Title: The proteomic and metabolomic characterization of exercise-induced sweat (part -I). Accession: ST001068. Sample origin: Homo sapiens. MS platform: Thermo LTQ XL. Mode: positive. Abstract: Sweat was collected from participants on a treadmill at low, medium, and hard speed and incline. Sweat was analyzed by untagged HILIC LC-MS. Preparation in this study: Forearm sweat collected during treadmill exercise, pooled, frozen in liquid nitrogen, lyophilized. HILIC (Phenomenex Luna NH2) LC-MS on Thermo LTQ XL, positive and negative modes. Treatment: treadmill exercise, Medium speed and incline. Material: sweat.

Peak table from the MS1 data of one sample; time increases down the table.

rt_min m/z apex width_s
0.02 90.055 9.6e4 1
0.05 74.060 1.3e5 3
0.06 195.123 1.1e5 2
0.09 83.060 1.3e5 2
0.13 195.123 1.0e5 2
0.27 87.091 1.3e5 1
0.28 195.122 7.8e4 2
0.30 83.060 7.4e4 1
0.31 86.096 8.9e4 1
0.33 87.092 1.1e5 2
0.34 74.060 1.3e5 7
0.35 124.087 1.3e5 10
0.36 87.092 1.2e5 5
0.39 86.096 1.1e5 4
0.41 217.104 8.8e4 1
0.48 186.874 1.2e5 1
0.50 90.055 9.7e4 3
0.50 124.087 1.1e5 2
0.53 186.875 1.2e5 2
0.56 488.323 1.3e5 1
0.58 90.055 9.6e4 2
0.65 233.079 1.1e5 1
0.66 114.091 1.3e5 1
0.74 74.060 1.3e5 5
0.78 86.096 1.1e5 3
0.81 87.091 1.2e5 2
0.82 430.390 9.8e4 1
0.83 72.080 9.3e4 2
0.84 402.359 1.1e5 2
0.84 86.096 1.1e5 2
0.85 87.092 9.1e4 1
0.88 170.053 1.3e5 3
0.89 90.055 1.0e5 1
0.94 186.882 1.2e5 2
0.96 90.055 1.2e5 3
1.02 102.066 1.0e5 2
1.04 72.081 1.0e5 3
1.04 90.055 1.2e5 4
1.07 124.087 1.2e5 3
1.07 212.149 8.4e4 2
1.08 86.096 1.0e5 1
1.11 345.274 1.3e5 2
1.14 87.091 1.0e5 1
1.14 124.087 1.2e5 2
1.15 128.107 1.3e5 2
1.21 186.892 9.3e4 2
1.23 79.990 9.1e4 1
1.27 70.065 7.2e4 2
1.28 181.037 1.3e5 2
1.30 79.989 9.2e4 1
1.32 74.060 1.0e5 2
1.34 287.046 1.1e5 1
1.38 74.060 1.2e5 2
1.42 287.044 1.3e5 5
1.44 186.874 1.3e5 2
1.47 186.896 1.3e5 2
1.52 90.055 1.1e5 6
1.56 87.092 1.3e5 3
1.56 72.080 8.6e4 3
1.56 124.087 1.2e5 3
1.77 90.055 1.0e5 2
1.78 86.096 1.0e5 3
1.81 83.060 9.2e4 1
1.85 90.054 1.2e5 1
1.90 87.091 1.3e5 13
1.92 186.877 1.3e5 1
1.97 90.055 8.2e4 2
2.03 124.087 1.3e5 4
2.06 87.091 9.8e4 2
2.07 186.884 1.3e5 1
2.19 124.087 1.1e5 2
2.21 186.877 1.3e5 3
2.23 90.055 1.0e5 1
2.28 124.087 1.2e5 2
2.29 90.055 9.9e4 1
2.34 74.060 1.0e5 1
2.36 195.122 1.2e5 5
2.39 87.091 1.1e5 3
2.41 139.050 1.2e5 3
2.42 186.876 1.2e5 2
2.42 124.086 1.2e5 4
2.44 87.091 1.0e5 2
2.44 217.104 1.3e5 5
2.49 75.100 1.1e5 2
2.49 74.060 1.1e5 8
2.52 90.091 1.0e5 4
2.52 217.104 1.2e5 3
2.52 87.092 1.3e5 1
2.54 124.087 1.0e5 2
2.55 409.153 9.5e4 2
2.56 86.096 1.3e5 5
2.60 409.151 1.2e5 1
2.62 90.054 8.8e4 2
2.63 409.150 1.2e5 3
2.66 90.055 1.0e5 1
2.68 70.065 1.3e5 10
2.69 74.060 1.2e5 6
2.71 90.055 1.1e5 3
2.72 195.123 1.1e5 3
2.73 87.091 1.3e5 15
